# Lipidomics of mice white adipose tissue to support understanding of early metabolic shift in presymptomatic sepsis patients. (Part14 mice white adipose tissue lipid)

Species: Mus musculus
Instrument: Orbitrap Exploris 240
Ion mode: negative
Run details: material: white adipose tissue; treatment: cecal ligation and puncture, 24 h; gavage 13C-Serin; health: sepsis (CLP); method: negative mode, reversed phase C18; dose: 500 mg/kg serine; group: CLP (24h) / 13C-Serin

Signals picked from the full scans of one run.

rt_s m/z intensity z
844 734.589 2.3e5 -
844 371.901 2.3e5 -
844 792.143 2.2e5 -
844 493.242 2.2e5 -
844 297.153 2.2e5 -
844 294.953 2.1e5 -
844 825.613 2.1e5 -
844 229.921 2.1e5 -
844 1205.261 2.0e5 -
844 811.449 1.9e5 -
844 665.623 1.8e5 -
844 504.135 1.7e5 -
844 372.901 1.7e5 -
844 257.819 1.6e5 -
844 221.889 1.5e5 -
844 229.874 1.4e5 -
844 239.903 1.4e5 -
845 242.943 7.5e5 -
845 650.608 6.0e5 1
845 668.575 5.4e5 1
845 723.606 4.8e5 -
845 311.169 4.8e5 -
845 756.590 4.3e5 1
845 660.570 3.0e5 -
845 288.936 2.8e5 -
845 226.966 2.8e5 -
845 446.905 2.7e5 -
845 738.586 2.6e5 -
845 749.637 2.1e5 -
845 825.449 6.1e5 1
845 378.918 5.5e5 -
845 310.931 5.0e5 -
845 670.602 4.4e5 1
845 695.596 4.3e5 -
845 1368.150 3.1e5 1
845 316.948 2.8e5 -
845 741.638 2.8e5 -
845 792.630 2.5e5 -
845 440.889 2.2e5 -
845 514.893 2.1e5 -
845 1424.175 1.4e5 -
846 248.960 8.4e5 -
846 724.645 6.3e5 -
846 823.450 4.7e5 1
846 692.620 4.7e5 1
846 730.574 3.8e5 1
846 746.591 2.8e5 1
846 812.616 2.6e5 1
846 1421.177 2.0e5 1
846 362.940 1.9e5 -
846 744.534 1.8e5 -
846 452.922 1.5e5 -
847 802.624 1.1e6 1
847 203.087 7.3e5 -
847 1362.203 7.2e5 1
847 747.626 7.0e5 1
847 844.589 6.8e5 1
847 838.572 6.3e5 1
847 1380.138 2.9e5 -
847 642.559 2.7e5 -
847 860.563 2.2e5 -
847 201.071 1.7e5 -
847 581.526 1.6e5 -
847 424.911 1.6e5 -
847 742.535 1.4e5 -
847 766.573 6.5e5 1
847 875.519 4.9e5 1
847 792.575 4.6e5 1
847 1097.201 4.5e5 1
847 760.575 4.1e5 1
847 203.074 2.6e5 -
847 1187.251 2.5e5 -
847 900.668 2.3e5 -
847 974.785 1.6e5 -
847 805.537 1.5e5 -
848 652.588 1.1e6 1
848 1217.134 9.3e5 -
848 962.685 4.5e5 1
848 1190.237 2.8e5 -
848 720.575 2.8e5 -
848 910.658 2.7e5 1
848 1353.191 2.7e5 -
848 1336.189 2.2e5 1
848 1423.173 2.0e5 -
848 1347.220 2.0e5 -
848 1265.226 1.7e5 -
848 834.559 1.7e5 -
848 1175.290 1.7e5 -
849 790.617 5.1e5 1
849 1002.716 4.2e5 1
849 1355.190 4.0e5 -
849 695.575 2.8e5 -
849 739.621 2.8e5 1
849 847.694 2.5e5 -
849 1222.130 2.5e5 -
849 796.576 1.9e5 -
849 796.627 1.8e5 -
849 832.644 1.7e5 1
849 750.625 9.5e5 1
849 752.637 4.5e5 -
